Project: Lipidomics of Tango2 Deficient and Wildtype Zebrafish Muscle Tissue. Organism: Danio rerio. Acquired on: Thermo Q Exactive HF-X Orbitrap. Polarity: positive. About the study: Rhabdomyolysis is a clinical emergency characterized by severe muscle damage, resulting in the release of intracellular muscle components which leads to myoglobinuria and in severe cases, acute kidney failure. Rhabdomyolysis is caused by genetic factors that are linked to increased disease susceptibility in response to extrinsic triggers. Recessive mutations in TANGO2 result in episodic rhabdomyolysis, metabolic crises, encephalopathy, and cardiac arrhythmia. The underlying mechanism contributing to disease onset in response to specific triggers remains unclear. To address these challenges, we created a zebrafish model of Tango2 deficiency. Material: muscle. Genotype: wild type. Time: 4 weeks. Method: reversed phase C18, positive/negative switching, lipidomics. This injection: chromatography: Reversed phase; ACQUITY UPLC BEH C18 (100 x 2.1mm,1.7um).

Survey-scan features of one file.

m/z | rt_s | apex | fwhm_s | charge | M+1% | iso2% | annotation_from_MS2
922.7247 | 761 | 2.2e8 | 6 | 1 | 61 | 18 | PC 46:4, C54H100NO8P [M+H]+
630.6190 | 762 | 6.9e8 | 6 | 1 | 46 | 12 | C42H80NO2+
648.6295 | 762 | 1.6e8 | 8 | 1 | 45 | - |
815.7012 | 764 | 2.3e9 | 6 | 1 | 53 | 15 | SM 42:1;O2, C47H95N2O6P [M+H]+
912.7090 | 764 | 7.0e8 | 8 | 1 | 66 | 22 | C59H94NO6+
810.6840 | 764 | 2.9e8 | 6 | 1 | 56 | - | HexCer 42:2;O2, C48H91NO8 [M+H]+
264.2688 | 764 | 1.5e8 | 10 | 1 | 20 | - | C18H34N+
862.6930 | 765 | 1.3e9 | 9 | 1 | 62 | - |
567.4414 | 765 | 1.8e8 | 8 | 1 | 42 | - | C37H59O4+
846.6700 | 765 | 9.7e7 | 8 | 1 | 33 | 47 |
912.7655 | 766 | 1.6e8 | 26 | 1 | 59 | - | C57H102NO7+
604.6033 | 768 | 4.8e8 | 7 | 1 | 45 | 11 | Cer 40:1;O2, C40H79NO3 [M+H-H2O]+
886.7504 | 768 | 1.1e8 | 26 | 1 | 64 | - |
884.7095 | 769 | 1.8e8 | 6 | 1 | 55 | - |
871.6820 | 771 | 7.0e8 | 6 | 1 | 65 | 21 |
794.6875 | 771 | 1.9e8 | 6 | 1 | 55 | 15 | C48H93NO8 [M+H-H2O]+
888.7086 | 773 | 5.8e9 | 6 | 1 | 64 | 21 | TG 54:10, C57H90O6 [M+NH4]+
593.4569 | 773 | 6.6e8 | 8 | 1 | 43 | - | C39H61O4+
836.6769 | 773 | 3.6e8 | 18 | 1 | 60 | - | TG 50:8, C53H86O6 [M+NH4]+
893.6637 | 773 | 1.7e8 | 8 | 1 | 63 | - |
832.6793 | 773 | 1.6e8 | 8 | 1 | 46 | 46 |
938.7245 | 774 | 6.8e8 | 6 | 1 | 67 | 22 | C61H92O6 [M+NH4]+
858.6948 | 774 | 2.8e8 | 10 | 1 | 52 | - | PC 41:1, C49H96NO8P [M+H]+
988.7397 | 777 | 1.7e8 | 7 | 1 | 74 | 29 |
876.7086 | 778 | 3.2e8 | 15 | 1 | 63 | - | TG 53:9, C56H90O6 [M+NH4]+
812.6771 | 779 | 3.7e8 | 11 | 1 | 56 | 18 | TG 48:6, C51H86O6 [M+NH4]+
829.7166 | 779 | 2.6e8 | 13 | 1 | 51 | 16 |
914.7245 | 782 | 3.0e9 | 8 | 1 | 66 | 22 | C59H96NO6+
897.6977 | 782 | 2.7e8 | 8 | - | - | - |
619.4726 | 782 | 2.1e8 | 8 | 1 | 44 | - |
824.6754 | 782 | 1.7e8 | 12 | 1 | 57 | - |
919.6798 | 782 | 1.0e8 | 8 | 1 | 63 | - |
618.6189 | 783 | 2.4e8 | 7 | 1 | 45 | 11 |
898.7280 | 785 | 8.0e8 | 5 | 1 | 59 | 17 | PC 44:2, C52H100NO8P [M+H]+
964.7401 | 785 | 5.0e8 | 7 | 1 | 71 | 25 |
850.6929 | 785 | 2.7e8 | 16 | 1 | 63 | - | C54H88O6 [M+NH4]+
1014.7557 | 786 | 2.5e8 | 5 | 1 | 74 | 30 | C67H100NO6+
924.7421 | 786 | 1.3e8 | 8 | 1 | 57 | - | PC 46:3, C54H102NO8P [M+H]+
872.7112 | 787 | 1.4e9 | 7 | - | - | - |
846.6961 | 787 | 2.8e8 | 5 | - | - | - | PC 40:0, C48H96NO8P [M+H]+
847.6824 | 787 | 2.2e8 | 13 | - | - | - |
569.4570 | 787 | 2.0e8 | 12 | 1 | 41 | - |
914.7807 | 789 | 1.5e8 | 17 | 1 | 63 | 24 |
890.7243 | 790 | 8.9e9 | 11 | 1 | 63 | 21 |
595.4726 | 790 | 1.9e9 | 8 | 1 | 43 | - | C39H63O4+
873.6984 | 790 | 1.3e9 | 8 | 1 | 60 | 20 |
888.7652 | 790 | 1.9e8 | 18 | 1 | 59 | - |
895.6799 | 790 | 1.7e8 | 12 | 1 | 63 | - |
848.6852 | 791 | 1.3e8 | 21 | - | - | - |
940.7398 | 793 | 9.7e8 | 12 | 1 | 68 | - | TG 58:12, C61H94O6 [M+NH4]+
645.4879 | 793 | 9.6e7 | 9 | 1 | 43 | - |
990.7558 | 794 | 3.0e8 | 9 | 1 | 71 | - | C65H96O6 [M+NH4]+
826.6926 | 794 | 2.0e8 | 17 | 1 | 61 | - | C52H88O6 [M+NH4]+
593.4569 | 795 | 2.5e8 | 11 | 1 | 42 | - | C39H61O4+
843.7330 | 795 | 1.6e8 | 8 | 1 | 53 | 17 | SM 44:1;O2, C49H99N2O6P [M+H]+
621.4882 | 796 | 2.4e8 | 13 | 1 | 46 | - |
1040.7712 | 796 | 1.3e8 | 7 | 1 | 79 | 31 |
264.2687 | 798 | 1.1e8 | 7 | 1 | 22 | - | C18H34N+
632.6344 | 799 | 4.4e8 | 7 | 1 | 45 | 10 | Cer 42:1;O2, C42H83NO3 [M+H-H2O]+
788.6770 | 799 | 9.8e7 | 13 | 1 | 52 | - | TG 46:4, C49H86O6 [M+NH4]+
852.7084 | 801 | 1.0e9 | 11 | 1 | 59 | 19 | TG 51:7, C54H90O6 [M+NH4]+
557.4570 | 801 | 1.2e8 | 9 | 1 | 35 | - | C36H61O4+
835.6822 | 801 | 1.2e8 | 9 | 1 | 61 | 21 |
599.5039 | 802 | 3.5e8 | 7 | 1 | 43 | - |
886.7251 | 802 | 1.4e8 | 9 | 1 | 52 | - | PC 43:1, C51H100NO8P [M+H]+
864.7086 | 803 | 2.2e9 | 9 | 1 | 62 | - | TG 52:8, C55H90O6 [M+NH4]+
838.6928 | 803 | 9.0e8 | 7 | 1 | 62 | - | TG 50:7, C53H88O6 [M+NH4]+
565.4257 | 803 | 1.5e8 | 7 | 1 | 42 | - |
902.7241 | 803 | 1.2e8 | 20 | 1 | 57 | - | C58H92O6 [M+NH4]+
916.7399 | 805 | 2.7e9 | 8 | 1 | 65 | 22 |
899.7130 | 805 | 2.4e8 | 13 | 1 | 61 | 23 |
966.7557 | 806 | 9.2e8 | 7 | 1 | 70 | 26 | C63H96O6 [M+NH4]+
878.7240 | 806 | 7.5e8 | 13 | 1 | 63 | 22 |
814.6926 | 806 | 3.1e8 | 12 | 1 | 55 | - | TG 48:5, C51H88O6 [M+NH4]+
866.7241 | 809 | 4.2e9 | 11 | 1 | 60 | - | C55H92O6 [M+NH4]+
840.7084 | 809 | 1.8e9 | 12 | 1 | 58 | 18 |
571.4726 | 809 | 8.4e8 | 8 | 1 | 42 | - | C37H63O4+
849.6975 | 809 | 5.8e8 | 9 | 1 | 65 | 22 | C55H92O6 [M+H]+
545.4570 | 809 | 3.6e8 | 7 | 1 | 37 | - |
823.6819 | 809 | 2.7e8 | 11 | 1 | 55 | 16 |
595.4726 | 811 | 7.8e8 | 12 | 1 | 42 | - | C39H63O4+
926.7608 | 811 | 1.2e8 | 5 | 1 | 61 | - | C54H105NO8P+
897.6947 | 811 | 1.1e8 | 15 | 1 | 61 | - | C57H94O6 [M+Na]+
892.7399 | 813 | 7.0e9 | 15 | 1 | 63 | 20 | TG 54:8, C57H94O6 [M+NH4]+
597.4881 | 813 | 1.2e9 | 9 | 1 | 40 | - |
875.7131 | 813 | 9.8e8 | 13 | 1 | 63 | 21 |
890.7805 | 813 | 1.1e8 | 8 | 1 | 63 | - |
567.4412 | 814 | 1.3e8 | 8 | 1 | 38 | - | C37H59O4+
942.7555 | 815 | 1.0e9 | 8 | 1 | 68 | - | C61H96O6 [M+NH4]+
992.7714 | 815 | 6.1e8 | 7 | 1 | 73 | 30 |
900.7434 | 815 | 3.0e8 | 7 | - | - | - | PC 44:1, C52H102NO8P [M+H]+
925.7290 | 815 | 9.7e7 | 8 | 1 | 41 | - |
854.7241 | 817 | 1.3e9 | 15 | 1 | 60 | 20 | TG 51:6, C54H92O6 [M+NH4]+
559.4725 | 817 | 2.2e8 | 12 | 1 | 39 | - | C36H63O4+
837.6977 | 817 | 1.6e8 | 13 | 1 | 71 | 21 | C54H93O6+
623.5039 | 817 | 1.5e8 | 21 | 1 | 43 | - |
904.7399 | 818 | 2.4e8 | 16 | 1 | 59 | - | TG 55:9, C58H94O6 [M+NH4]+
593.4569 | 821 | 4.1e8 | 8 | 1 | 45 | - |
880.7397 | 823 | 1.5e9 | 12 | 1 | 59 | 20 | TG 53:7, C56H94O6 [M+NH4]+
828.7084 | 823 | 2.2e8 | 19 | 1 | 56 | - | TG 49:5, C52H90O6 [M+NH4]+
585.4881 | 823 | 2.0e8 | 11 | 1 | 40 | - | C38H65O4+
863.7129 | 823 | 1.8e8 | 12 | - | - | - |
930.7552 | 825 | 1.5e8 | 12 | 1 | 65 | - | C60H100NO6+
994.7864 | 826 | 1.3e8 | 8 | 1 | 74 | - | C65H104NO6+
918.7553 | 827 | 3.4e9 | 8 | 1 | 66 | 23 |
816.7082 | 827 | 7.9e8 | 8 | 1 | 56 | 17 |
901.7283 | 827 | 3.2e8 | 8 | 1 | 58 | - |
790.6925 | 827 | 2.6e8 | 7 | 1 | 52 | 13 |
521.4570 | 827 | 1.2e8 | 8 | 1 | 36 | - | C33H61O4+
968.7711 | 829 | 4.6e8 | 8 | 1 | 70 | - | TG 60:12, C63H98O6 [M+NH4]+
619.4725 | 829 | 1.3e8 | 7 | 1 | 49 | - |
842.7238 | 830 | 1.5e9 | 9 | 1 | 60 | 18 | TG 50:5, C53H92O6 [M+NH4]+
547.4727 | 830 | 2.0e8 | 9 | 1 | 35 | - | C35H63O4+
825.6975 | 830 | 1.8e8 | 8 | 1 | 54 | 18 | C53H93O6+
545.4569 | 830 | 1.6e8 | 11 | 1 | 38 | - |
894.7554 | 834 | 8.3e9 | 11 | 1 | 63 | 21 |
599.5038 | 834 | 1.4e9 | 9 | 1 | 43 | - |
877.7286 | 834 | 1.1e9 | 9 | 1 | 64 | 20 |
595.4725 | 835 | 8.3e8 | 11 | 1 | 43 | - | C39H63O4+
868.7397 | 836 | 4.5e9 | 16 | 1 | 61 | - | TG 52:6, C55H94O6 [M+NH4]+
573.4881 | 836 | 6.7e8 | 15 | 1 | 44 | - |
851.7129 | 836 | 5.8e8 | 13 | 1 | 63 | 21 |
944.7708 | 838 | 9.9e8 | 12 | 1 | 69 | - | TG 58:10, C61H98O6 [M+NH4]+
968.7712 | 839 | 4.4e8 | 7 | 1 | 69 | - | C63H98O6 [M+NH4]+
994.7866 | 839 | 3.2e8 | 8 | 1 | 73 | - | TG 62:13, C65H100O6 [M+NH4]+
863.6899 | 839 | 1.3e8 | 7 | 1 | 66 | - |
906.7552 | 841 | 3.1e8 | 13 | 1 | 64 | - | C58H100NO6+
903.7438 | 841 | 2.2e8 | 15 | - | - | - |
625.5195 | 841 | 1.2e8 | 15 | 1 | 44 | - | C41H69O4+
804.7082 | 841 | 1.1e8 | 15 | 1 | 53 | - | TG 47:3, C50H90O6 [M+NH4]+
970.7857 | 842 | 3.2e8 | 15 | 1 | 60 | - | C63H100O6 [M+NH4]+
882.7554 | 843 | 2.3e9 | 11 | 1 | 62 | 20 | TG 53:6, C56H96O6 [M+NH4]+
587.5039 | 843 | 3.3e8 | 9 | 1 | 43 | - |
865.7293 | 843 | 2.5e8 | 11 | 1 | 79 | 34 |
585.4881 | 843 | 1.1e8 | 11 | 1 | 39 | - | C38H65O4+
856.7397 | 844 | 1.4e9 | 12 | 1 | 58 | 19 | C54H98NO6+
839.7131 | 844 | 1.5e8 | 12 | 1 | 69 | 27 | C54H94O6 [M+H]+
561.4884 | 844 | 1.3e8 | 13 | 1 | 37 | - | C36H65O4+
830.7239 | 846 | 5.1e8 | 13 | 1 | 56 | - | TG 49:4, C52H92O6 [M+NH4]+
932.7711 | 846 | 3.9e8 | 9 | 1 | 68 | - | TG 57:9, C60H98O6 [M+NH4]+
982.7871 | 846 | 1.0e8 | 8 | 1 | 70 | 30 | C64H104NO6+
920.7706 | 847 | 2.2e9 | 13 | 1 | 65 | - |
908.7710 | 847 | 4.0e8 | 12 | 1 | 63 | - | TG 55:7, C58H98O6 [M+NH4]+
792.7083 | 847 | 1.8e8 | 8 | 1 | 55 | 16 |
904.7477 | 847 | 1.5e8 | 15 | - | - | - |
577.5187 | 847 | 1.0e8 | 7 | 1 | 43 | 12 |
621.4883 | 848 | 1.6e8 | 13 | - | - | - | C41H66O5 [M+H-H2O]+
547.4727 | 850 | 1.9e8 | 8 | 1 | 38 | - |
844.7395 | 851 | 3.1e9 | 7 | 1 | 59 | 19 | TG 50:4, C53H94O6 [M+NH4]+
571.4724 | 851 | 5.4e8 | 8 | 1 | 41 | - | C35H64NaO4+
827.7130 | 851 | 2.7e8 | 7 | 1 | 59 | 19 |
545.4569 | 851 | 2.0e8 | 8 | 1 | 40 | - |
599.5038 | 853 | 1.2e9 | 11 | 1 | 44 | - |
818.7239 | 853 | 6.7e8 | 12 | 1 | 56 | 16 |
549.4882 | 853 | 3.5e8 | 7 | 1 | 40 | - | C35H65O4+
896.7710 | 854 | 6.2e9 | 13 | 1 | 63 | - | TG 54:6, C57H98O6 [M+NH4]+
597.4882 | 855 | 8.6e8 | 13 | 1 | 44 | - | C39H65O4+
879.7443 | 855 | 7.2e8 | 13 | 1 | 66 | 20 |
870.7553 | 856 | 4.8e9 | 16 | 1 | 62 | - | TG 52:5, C55H96O6 [M+NH4]+
946.7866 | 856 | 9.6e8 | 12 | 1 | 70 | - |
853.7286 | 856 | 5.8e8 | 16 | 1 | 61 | - |
575.5039 | 856 | 5.7e8 | 15 | 1 | 40 | - |
832.7397 | 860 | 8.8e8 | 12 | 1 | 55 | 20 | TG 49:3, C52H94O6 [M+NH4]+
559.4725 | 860 | 2.2e8 | 12 | - | - | - | C34H64NaO4+
595.4725 | 860 | 1.8e8 | 8 | 1 | 44 | - |
972.8022 | 860 | 1.8e8 | 15 | 1 | 71 | - |
537.4884 | 860 | 1.2e8 | 12 | 1 | 34 | - | C34H65O4+
806.7239 | 860 | 9.7e7 | 15 | 1 | 55 | - | TG 47:2, C50H92O6 [M+NH4]+
884.7710 | 864 | 2.3e9 | 11 | 1 | 64 | 20 |
858.7555 | 864 | 2.2e9 | 12 | 1 | 60 | 19 | TG 51:4, C54H96O6 [M+NH4]+
563.5039 | 864 | 2.5e8 | 12 | 1 | 37 | 9 | C36H67O4+
589.5196 | 864 | 2.3e8 | 11 | 1 | 47 | - | C38H69O4+
867.7445 | 864 | 2.2e8 | 11 | - | - | - |
996.8025 | 864 | 1.6e8 | 7 | 1 | 64 | - | C65H106NO6+
934.7868 | 866 | 3.6e8 | 11 | 1 | 66 | - | C60H100O6 [M+NH4]+
585.4881 | 866 | 2.8e8 | 9 | 1 | 41 | - | C38H65O4+
974.8173 | 866 | 2.0e8 | 9 | 1 | 59 | 18 |
841.7289 | 866 | 1.9e8 | 12 | 1 | 66 | - | C54H97O6+
587.5040 | 866 | 1.8e8 | 12 | 1 | 45 | - |
905.7593 | 866 | 1.6e8 | 17 | - | - | - |
922.7861 | 867 | 1.5e9 | 17 | 1 | 65 | - | TG 56:7, C59H100O6 [M+NH4]+
910.7867 | 867 | 4.7e8 | 11 | 1 | 59 | 21 | TG 55:6, C58H100O6 [M+NH4]+
950.7906 | 867 | 2.8e8 | 5 | 1 | 35 | 8 |
623.5038 | 868 | 1.7e8 | 17 | 1 | 47 | - |
521.4570 | 868 | 1.4e8 | 7 | 1 | 37 | - | C33H61O4+
549.4884 | 870 | 4.4e8 | 7 | 1 | 40 | - | C35H65O4+
794.7241 | 870 | 2.8e8 | 7 | 1 | 55 | 16 |
846.7554 | 871 | 2.7e9 | 15 | 1 | 59 | - | TG 50:3, C53H96O6 [M+NH4]+
820.7398 | 871 | 8.4e8 | 9 | 1 | 58 | 16 | TG 48:2, C51H94O6 [M+NH4]+
547.4726 | 871 | 2.8e8 | 7 | 1 | 37 | - | C35H63O4+
523.4730 | 871 | 1.2e8 | 8 | 1 | 46 | - |
601.5192 | 872 | 8.4e8 | 9 | 1 | 43 | - | C39H69O4+
575.5039 | 872 | 7.4e8 | 11 | 1 | 43 | - | C37H67O4+
898.7866 | 875 | 6.2e9 | 11 | 1 | 63 | 21 |
599.5039 | 875 | 2.0e9 | 9 | 1 | 43 | - |
881.7598 | 875 | 5.2e8 | 12 | - | - | - |
872.7710 | 876 | 6.6e9 | 12 | 1 | 60 | 19 |
855.7444 | 876 | 5.5e8 | 11 | 1 | 62 | 21 |
573.4882 | 878 | 9.9e8 | 15 | 1 | 41 | - |
829.7287 | 879 | 1.5e8 | 8 | 1 | 66 | - | C53H96O6 [M+H]+
